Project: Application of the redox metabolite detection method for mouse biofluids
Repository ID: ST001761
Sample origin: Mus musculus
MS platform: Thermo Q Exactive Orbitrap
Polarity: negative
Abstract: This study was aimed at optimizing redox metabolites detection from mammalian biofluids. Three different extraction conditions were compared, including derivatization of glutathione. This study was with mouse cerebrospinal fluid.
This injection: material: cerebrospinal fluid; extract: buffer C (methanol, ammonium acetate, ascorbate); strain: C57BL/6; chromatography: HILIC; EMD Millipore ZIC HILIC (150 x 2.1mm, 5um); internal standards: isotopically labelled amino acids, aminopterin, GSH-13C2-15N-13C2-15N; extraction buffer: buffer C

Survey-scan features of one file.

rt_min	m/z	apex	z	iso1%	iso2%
11.95	294.994	7.4e4	-	-	-
11.95	385.063	5.2e4	-	-	-
11.95	339.057	4.7e4	-	-	-
11.95	293.052	4.7e4	-	-	-
11.95	332.063	4.3e4	-	-	-
11.95	396.961	4.3e4	-	-	-
11.95	319.031	3.9e4	-	-	-
11.95	264.899	3.9e4	-	-	-
11.95	356.976	3.6e4	-	-	-
11.95	364.991	3.5e4	-	-	-
11.95	114.936	3.2e4	-	-	-
11.95	134.916	2.7e4	-	-	-
11.95	487.201	2.6e4	-	-	-
11.95	135.945	2.3e4	-	-	-
11.95	189.041	2.2e4	-	-	-
11.95	515.232	2.1e4	-	-	-
11.99	174.017	4.6e4	-	-	-
11.99	130.999	3.6e4	-	-	-
11.99	206.031	3.0e4	-	-	-
11.99	112.040	2.4e4	-	-	-
11.99	222.983	2.1e4	-	-	-
11.99	187.061	2.1e4	-	-	-
11.99	123.009	2.0e4	-	-	-
12.03	380.048	1.1e5	-	-	-
12.03	118.041	6.3e4	-	-	-
12.03	226.996	3.8e4	-	-	-
12.03	111.020	3.3e4	-	-	-
12.03	144.030	2.8e4	-	-	-
12.06	175.033	1.9e5	-	-	-
12.06	278.998	9.3e4	-	-	-
12.06	332.063	4.5e4	-	-	-
12.06	93.019	3.6e4	-	-	-
12.06	252.982	3.2e4	-	-	-
12.06	158.944	2.7e4	-	-	-
12.08	234.992	2.1e4	-	-	-
12.10	295.885	4.3e4	-	-	-
12.10	231.000	3.8e4	-	-	-
12.10	178.095	2.7e4	-	-	-
12.10	212.989	2.6e4	-	-	-
12.10	86.025	2.6e4	-	-	-
12.10	183.103	2.2e4	-	-	-
12.10	309.174	2.2e4	-	-	-
12.14	127.999	9.9e4	-	-	-
12.14	188.020	8.9e4	-	-	-
12.14	134.865	4.7e4	-	-	-
12.14	134.047	4.4e4	-	-	-
12.14	125.900	4.0e4	-	-	-
12.14	169.087	3.6e4	-	-	-
12.14	213.002	3.0e4	-	-	-
12.14	266.151	2.4e4	-	-	-
12.14	157.051	2.2e4	-	-	-
12.17	251.016	9.4e4	-	-	-
12.17	220.936	3.0e4	-	-	-
12.17	357.066	2.7e4	-	-	-
12.17	125.097	2.1e4	-	-	-
12.17	297.883	2.0e4	-	-	-
12.21	152.981	2.9e4	-	-	-
12.25	432.126	5.3e4	1	16	-
12.25	312.172	3.0e4	-	-	-
12.25	215.559	2.0e4	-	-	-
12.25	131.071	2.0e4	-	-	-
12.28	175.032	2.1e5	-	-	-
12.28	278.999	1.1e5	-	-	-
12.28	349.042	8.1e4	-	-	-
12.28	304.068	3.2e4	-	-	-
12.28	459.327	2.9e4	-	-	-
12.32	394.851	2.2e4	-	-	-
12.36	349.042	1.1e5	-	-	-
12.36	364.992	3.7e4	-	-	-
12.36	114.020	3.4e4	-	-	-
12.36	175.038	3.3e4	-	-	-
12.36	228.997	3.1e4	-	-	-
12.36	194.991	2.7e4	-	-	-
12.36	103.040	2.2e4	-	-	-
12.36	144.975	2.2e4	-	-	-
12.39	220.147	3.3e4	-	-	-
12.39	154.999	2.7e4	-	-	-
12.39	234.984	2.3e4	-	-	-
12.39	313.931	2.1e4	-	-	-
12.39	213.143	2.0e4	-	-	-
12.43	132.868	8.7e4	-	-	-
12.43	235.121	4.7e4	-	-	-
12.43	72.993	3.3e4	-	-	-
12.43	340.204	2.8e4	-	-	-
12.43	112.040	2.2e4	-	-	-
12.43	211.134	2.1e4	-	-	-
12.43	157.051	2.0e4	-	-	-
12.47	116.960	4.6e4	-	-	-
12.47	136.863	2.5e4	-	-	-
12.47	312.902	2.5e4	-	-	-
12.47	114.936	2.4e4	-	-	-
12.47	117.056	2.0e4	-	-	-
12.47	242.221	2.0e4	-	-	-
12.47	165.997	2.0e4	-	-	-
12.49	375.038	2.0e5	-	-	-
12.49	367.052	1.7e5	1	16	-
12.49	373.039	1.1e5	-	-	-
12.49	358.047	1.1e5	-	-	-
12.49	278.999	7.7e4	-	-	-
12.49	374.042	6.5e4	-	-	-
